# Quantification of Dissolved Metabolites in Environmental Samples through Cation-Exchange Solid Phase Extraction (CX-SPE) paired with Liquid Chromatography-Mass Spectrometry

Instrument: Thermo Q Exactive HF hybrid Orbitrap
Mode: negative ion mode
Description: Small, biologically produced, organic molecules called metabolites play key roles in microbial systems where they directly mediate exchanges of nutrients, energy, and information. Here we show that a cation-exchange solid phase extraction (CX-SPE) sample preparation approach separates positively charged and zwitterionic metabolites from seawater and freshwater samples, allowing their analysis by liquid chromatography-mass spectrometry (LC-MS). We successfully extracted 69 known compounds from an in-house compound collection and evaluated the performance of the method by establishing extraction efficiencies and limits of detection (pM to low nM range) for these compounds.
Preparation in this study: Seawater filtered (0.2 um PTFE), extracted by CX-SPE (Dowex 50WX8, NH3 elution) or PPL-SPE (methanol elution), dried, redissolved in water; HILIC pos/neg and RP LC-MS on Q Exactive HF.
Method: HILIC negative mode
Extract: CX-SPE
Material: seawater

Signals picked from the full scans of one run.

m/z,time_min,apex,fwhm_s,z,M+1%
157.086,18.35,4.7e4,12,-,-
121.040,18.37,2.8e5,60,-,-
79.029,18.37,8.1e4,17,-,-
61.027,18.37,5.2e4,20,-,-
244.084,18.37,4.2e4,64,-,-
61.027,18.38,4.9e4,11,-,-
153.030,18.41,4.8e4,23,-,-
200.986,18.41,4.0e4,38,-,-
114.935,18.43,7.8e4,9,-,-
196.976,18.46,1.4e5,11,-,-
257.968,18.56,2.8e5,32,-,-
147.056,18.56,5.3e4,22,-,-
226.073,18.56,4.8e4,48,-,-
61.996,18.58,3.0e5,21,-,-
139.050,18.58,1.3e5,77,-,-
240.089,18.60,5.6e4,67,-,-
94.040,18.60,5.6e4,13,-,-
227.077,18.60,5.2e4,44,-,-
119.043,18.60,4.6e4,36,-,-
123.030,18.60,4.4e4,34,-,-
218.105,18.60,4.3e4,27,-,-
181.073,18.60,4.2e4,17,-,-
152.046,18.61,1.6e5,27,-,-
76.003,18.61,9.6e4,10,-,-
94.004,18.61,9.0e4,12,-,-
135.030,18.61,8.7e4,27,-,-
114.019,18.63,1.3e5,55,-,-
212.018,18.63,6.3e4,46,-,-
242.176,18.63,4.8e4,76,-,-
204.089,18.68,7.5e4,17,-,-
114.935,18.68,6.8e4,16,-,-
117.018,18.69,6.4e4,14,-,-
119.035,18.69,5.1e4,23,-,-
139.062,18.69,4.1e4,48,-,-
212.016,18.73,5.4e4,12,-,-
114.935,18.78,8.0e4,6,-,-
96.976,18.79,3.5e5,50,-,-
157.011,18.79,6.0e4,38,-,-
158.055,18.79,4.1e4,30,-,-
61.017,18.81,5.9e4,42,-,-
230.068,18.83,4.1e4,22,-,-
114.935,18.89,9.6e4,7,-,-
270.992,18.91,2.3e5,11,1,14
61.027,18.91,5.7e4,23,-,-
227.002,18.93,6.5e4,13,-,-
112.996,18.96,1.3e5,12,-,-
292.974,18.96,4.2e4,8,-,-
242.105,19.06,5.3e4,8,-,-
176.065,19.06,4.1e4,20,-,-
61.996,19.09,3.4e5,20,-,-
139.006,19.09,7.0e4,38,-,-
212.019,19.09,6.4e4,14,-,-
188.094,19.11,6.6e4,5,-,-
198.966,19.14,1.7e5,13,-,-
135.004,19.16,4.2e4,14,-,-
138.030,19.17,1.0e5,42,-,-
61.005,19.17,4.1e4,17,-,-
104.993,19.17,4.1e4,6,-,-
61.027,19.19,5.7e4,19,-,-
189.041,19.19,4.3e4,37,-,-
61.036,19.21,6.0e4,32,-,-
227.070,19.24,5.3e4,27,-,-
200.986,19.25,1.1e5,7,-,-
205.996,19.25,6.3e4,19,-,-
134.864,19.25,4.1e4,28,-,-
114.935,19.29,7.3e4,7,-,-
61.027,19.29,5.4e4,11,-,-
212.132,19.30,6.8e4,121,-,-
180.926,19.35,5.0e4,71,-,-
114.935,19.37,8.5e4,8,-,-
139.006,19.37,7.8e4,33,-,-
312.012,19.37,7.0e4,40,-,-
61.026,19.37,5.2e4,10,-,-
230.068,19.37,4.7e4,46,-,-
224.094,19.37,4.5e4,38,-,-
246.100,19.39,4.1e4,51,-,-
212.019,19.40,6.6e4,5,-,-
120.019,19.42,1.0e5,29,-,-
197.083,19.42,4.7e4,24,-,-
157.011,19.42,4.6e4,52,-,-
135.038,19.42,4.2e4,43,-,-
231.089,19.42,4.1e4,20,-,-
117.020,19.44,6.8e4,16,-,-
115.029,19.44,6.6e4,45,-,-
182.047,19.44,4.9e4,69,-,-
61.996,19.47,2.8e5,15,-,-
61.002,19.48,1.2e5,13,-,-
141.000,19.50,1.2e5,55,-,-
61.027,19.50,5.4e4,19,-,-
151.070,19.52,4.5e4,65,-,-
244.976,19.53,1.2e5,12,-,-
127.050,19.53,1.2e5,35,-,-
114.935,19.53,7.2e4,18,-,-
212.017,19.53,5.5e4,9,-,-
225.004,19.53,4.1e4,13,-,-
99.988,19.55,5.3e4,6,-,-
191.999,19.55,4.8e4,14,-,-
121.983,19.57,5.0e4,9,-,-
153.066,19.63,4.2e4,48,-,-
253.085,19.63,4.2e4,11,-,-
298.914,19.63,4.1e4,62,-,-
61.017,19.65,6.8e4,31,-,-
155.036,19.65,5.2e4,17,-,-
87.008,19.67,1.1e5,141,-,-
147.030,19.67,8.4e4,5,-,-
61.027,19.72,4.6e4,17,-,-
204.989,19.73,3.1e5,16,2,21
182.490,19.73,4.4e4,13,-,-
117.928,19.73,4.2e4,21,-,-
61.027,19.80,4.5e4,24,-,-
85.028,19.83,1.0e5,264,-,-
377.983,19.88,4.2e4,52,-,-
237.090,19.90,6.8e4,12,-,-
242.105,19.91,6.3e4,9,-,-
108.032,19.91,4.5e4,22,-,-
134.054,19.91,4.1e4,22,-,-
99.019,19.93,2.9e5,184,-,-
61.997,19.93,2.4e5,4,-,-
187.098,19.93,4.9e4,20,-,-
227.064,19.93,4.6e4,28,-,-
127.050,19.99,1.4e5,55,-,-
152.082,19.99,4.7e4,21,-,-
61.002,20.01,1.6e5,7,-,-
137.046,20.04,8.3e4,66,-,-
118.004,20.04,4.1e4,24,-,-
61.996,20.06,2.6e5,13,-,-
164.065,20.06,6.4e4,29,-,-
234.100,20.06,5.5e4,48,-,-
92.013,20.06,4.6e4,31,-,-
149.071,20.06,4.3e4,39,-,-
258.100,20.06,4.2e4,51,-,-
157.011,20.08,6.3e4,17,-,-
125.899,20.08,5.6e4,37,-,-
114.935,20.13,7.1e4,25,-,-
61.027,20.13,5.1e4,19,-,-
61.027,20.18,4.9e4,11,-,-
204.913,20.21,8.4e4,62,-,-
215.094,20.21,5.8e4,94,-,-
234.100,20.21,4.5e4,11,-,-
122.054,20.21,4.5e4,90,-,-
82.960,20.21,4.3e4,70,-,-
212.129,20.23,4.4e4,7,-,-
178.073,20.26,4.5e4,20,-,-
118.004,20.26,4.2e4,17,-,-
114.935,20.31,7.5e4,8,-,-
377.983,20.31,4.3e4,11,-,-
61.001,20.32,2.7e5,8,-,-
141.000,20.36,1.3e5,7,-,-
143.107,20.36,1.3e5,305,-,-
146.054,20.39,9.9e4,84,-,-
61.027,20.41,5.8e4,26,-,-
190.955,20.41,4.2e4,27,-,-
365.869,20.41,4.0e4,14,-,-
158.008,20.44,3.6e5,690,-,-
138.066,20.45,3.1e5,65,-,-
84.019,20.45,1.8e5,78,-,-
293.176,20.45,6.4e4,19,-,-
124.014,20.45,5.1e4,16,-,-
506.833,20.45,4.6e4,90,-,-
131.061,20.45,4.3e4,9,-,-
61.996,20.47,2.8e5,13,-,-
61.116,20.47,2.1e5,19,-,-
129.091,20.47,8.8e4,96,-,-
436.835,20.47,7.8e4,51,-,-
208.934,20.47,7.7e4,92,-,-
139.014,20.47,4.6e4,70,-,-
210.932,20.47,4.3e4,72,-,-
139.006,20.49,7.9e4,75,-,-
212.017,20.49,6.9e4,69,-,-
178.934,20.49,4.8e4,86,-,-
93.033,20.52,1.9e5,237,-,-
96.976,20.54,3.5e5,86,-,-
61.017,20.54,8.7e4,7,-,-
173.035,20.54,6.3e4,170,-,-
134.864,20.54,4.8e4,33,-,-
163.070,20.54,4.6e4,10,-,-
163.051,20.54,4.3e4,16,-,-
246.898,20.57,4.8e4,49,-,-
141.030,20.60,8.4e4,29,-,-
195.052,20.60,5.2e4,78,-,-
176.065,20.60,4.9e4,125,-,-
108.039,20.62,1.4e5,71,-,-
164.057,20.62,5.8e4,113,-,-
123.067,20.62,4.2e4,75,-,-
131.043,20.63,4.8e4,40,-,-
170.047,20.65,5.9e4,75,-,-
92.013,20.65,4.4e4,73,-,-
138.019,20.67,9.2e4,199,-,-
206.047,20.67,7.8e4,16,-,-
155.036,20.67,7.0e4,52,-,-
251.106,20.67,5.7e4,39,-,-
197.083,20.67,5.2e4,58,-,-
61.004,20.67,5.0e4,9,-,-
267.100,20.67,5.0e4,49,-,-
269.116,20.67,4.7e4,32,-,-
186.067,20.67,4.5e4,34,-,-
174.030,20.67,4.1e4,20,-,-
188.939,20.68,3.5e5,372,-,-
294.904,20.68,3.3e5,224,-,-
138.940,20.68,4.3e4,135,-,-
